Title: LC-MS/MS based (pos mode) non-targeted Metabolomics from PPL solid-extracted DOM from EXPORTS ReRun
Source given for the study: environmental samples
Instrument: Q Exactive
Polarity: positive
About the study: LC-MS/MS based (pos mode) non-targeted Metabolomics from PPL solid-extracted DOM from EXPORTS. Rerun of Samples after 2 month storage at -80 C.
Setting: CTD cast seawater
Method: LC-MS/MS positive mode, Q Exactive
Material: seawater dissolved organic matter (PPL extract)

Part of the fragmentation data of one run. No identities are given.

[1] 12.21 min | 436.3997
57.0705 : 14
74.0970 : 100
173.0184 : 6
303.3308 : 11

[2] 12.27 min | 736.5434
57.0706 : 14
74.0971 : 100
142.1584 : 6
303.3136 : 8
303.3539 : 6
357.1470 : 11
362.8346 : 3
383.1411 : 5
439.2028 : 7
448.9791 : 3
495.2677 : 6
538.0941 : 4
551.3282 : 5
607.3817 : 5

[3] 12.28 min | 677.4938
74.0970 : 100
154.1225 : 5
164.1674 : 4
186.1483 : 12
357.1469 : 13
474.7900 : 4
568.6366 : 4

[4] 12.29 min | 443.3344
74.0969 : 5
80.9483 : 6
147.1698 : 4
185.0822 : 4
218.0068 : 12
218.0341 : 16
303.3335 : 6
385.1779 : 6
443.3346 : 100

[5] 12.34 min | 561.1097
94.9202 : 5
120.0305 : 4
178.1588 : 5
303.3263 : 8
357.1473 : 100
425.1310 : 7
502.7021 : 6

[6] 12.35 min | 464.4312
57.0706 : 14
74.0970 : 100
133.8960 : 5
277.9338 : 5
296.8266 : 5
357.1466 : 31

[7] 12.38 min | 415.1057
80.9486 : 31
82.9456 : 6
218.0336 : 22
357.0962 : 5
357.1468 : 100
398.1731 : 4

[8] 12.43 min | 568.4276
57.0706 : 6
74.0970 : 100
90.9771 : 7
216.9994 : 49
303.3230 : 11

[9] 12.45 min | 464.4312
57.0706 : 13
74.0970 : 100
320.1805 : 6
357.1467 : 30

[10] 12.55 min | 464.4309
57.0707 : 12
74.0969 : 100
114.1436 : 5
266.9263 : 6
357.1452 : 51

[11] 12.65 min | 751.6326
68.0368 : 5
74.0969 : 6
182.1347 : 5
357.1460 : 6
470.3622 : 12
472.3762 : 12
535.4298 : 5
664.5135 : 5
751.6337 : 100

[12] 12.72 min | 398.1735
74.0970 : 8
99.9185 : 5
217.2035 : 40
274.9291 : 4
303.3340 : 11
357.1471 : 100

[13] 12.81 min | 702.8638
69.9697 : 5
90.9772 : 70
109.0785 : 6
158.9642 : 78
226.9515 : 100
371.1606 : 13
412.3429 : 5
599.9478 : 6

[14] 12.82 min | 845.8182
74.0970 : 13
196.1694 : 3
210.1854 : 100
217.1995 : 13
227.2119 : 26
228.1954 : 6
303.3162 : 2
303.3498 : 2
474.4304 : 6
491.4593 : 8

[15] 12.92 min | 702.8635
90.9772 : 73
129.9877 : 6
158.9642 : 60
171.8324 : 5
226.9273 : 9
226.9514 : 100
234.9018 : 5
362.9251 : 8
371.1615 : 16
373.1597 : 6
605.8407 : 5

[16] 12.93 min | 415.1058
60.0178 : 3
65.9094 : 4
80.9313 : 4
80.9484 : 28
82.9454 : 9
170.8230 : 4
183.2238 : 3
218.0137 : 9
218.0401 : 16
274.1193 : 4
303.3231 : 6
357.1470 : 100
398.1732 : 5

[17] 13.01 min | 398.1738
76.9231 : 3
116.0742 : 4
156.0367 : 4
197.0693 : 4
216.9703 : 13
216.9964 : 26
303.3311 : 8
357.1471 : 100

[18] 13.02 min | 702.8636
90.9771 : 76
158.9644 : 55
196.1315 : 4
226.9517 : 100
294.9364 : 5
303.3388 : 9
371.1615 : 15
421.3139 : 5
629.5685 : 5

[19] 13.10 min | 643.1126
90.9771 : 9
371.1632 : 100
412.1910 : 4
439.1470 : 13

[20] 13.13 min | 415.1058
73.0474 : 48
80.9484 : 28
82.9454 : 8
91.0579 : 100
114.0738 : 11
162.9012 : 4
217.1044 : 27
217.1302 : 9
303.3276 : 8
339.3291 : 4
344.9769 : 89
357.1468 : 93

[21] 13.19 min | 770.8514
74.0969 : 8
90.9772 : 56
129.9881 : 5
158.9643 : 59
165.0146 : 5
210.1856 : 13
212.9391 : 5
226.9519 : 100
303.3317 : 8
362.9261 : 11
371.1608 : 28
763.0621 : 6

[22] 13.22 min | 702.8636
58.9078 : 3
90.9772 : 64
158.9642 : 56
226.9515 : 100
341.3760 : 4
362.9254 : 6
371.1609 : 18
401.7526 : 5
439.1554 : 4

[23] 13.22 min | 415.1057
73.0474 : 7
80.9485 : 23
82.9454 : 5
90.9771 : 5
91.0578 : 5
217.8491 : 18
217.8747 : 10
301.3098 : 4
303.3354 : 6
344.9769 : 6
357.1472 : 100

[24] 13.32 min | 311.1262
69.0891 : 5
75.4907 : 5
142.9386 : 100
224.5502 : 10
311.1257 : 42

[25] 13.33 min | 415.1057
74.0971 : 10
80.9482 : 27
82.9454 : 14
90.9768 : 5
303.3119 : 10
303.3456 : 8
357.1469 : 100

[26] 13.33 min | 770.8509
74.0969 : 7
90.9772 : 65
158.9642 : 54
210.1851 : 78
222.1082 : 10
222.1298 : 6
226.9514 : 100
227.2121 : 17
362.9256 : 14
371.1626 : 24

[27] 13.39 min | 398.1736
58.0376 : 4
69.8423 : 4
82.6414 : 5
120.9293 : 4
217.5429 : 17
217.5694 : 20
237.4270 : 5
357.1473 : 100

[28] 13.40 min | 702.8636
90.9772 : 72
101.9824 : 4
129.9881 : 5
158.9642 : 67
226.9512 : 100
303.3401 : 6
362.9246 : 6
371.1622 : 13
515.0916 : 4

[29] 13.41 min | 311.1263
142.9386 : 100
217.2438 : 14
303.3300 : 4
311.1261 : 56

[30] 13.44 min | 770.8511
90.9772 : 60
158.9644 : 51
210.1850 : 8
226.9515 : 100
246.2275 : 5
248.9080 : 5
303.3096 : 9
303.3442 : 12
324.3173 : 4
362.9276 : 14
371.1630 : 25
424.0640 : 5
580.3570 : 5
591.9310 : 5
734.1769 : 5
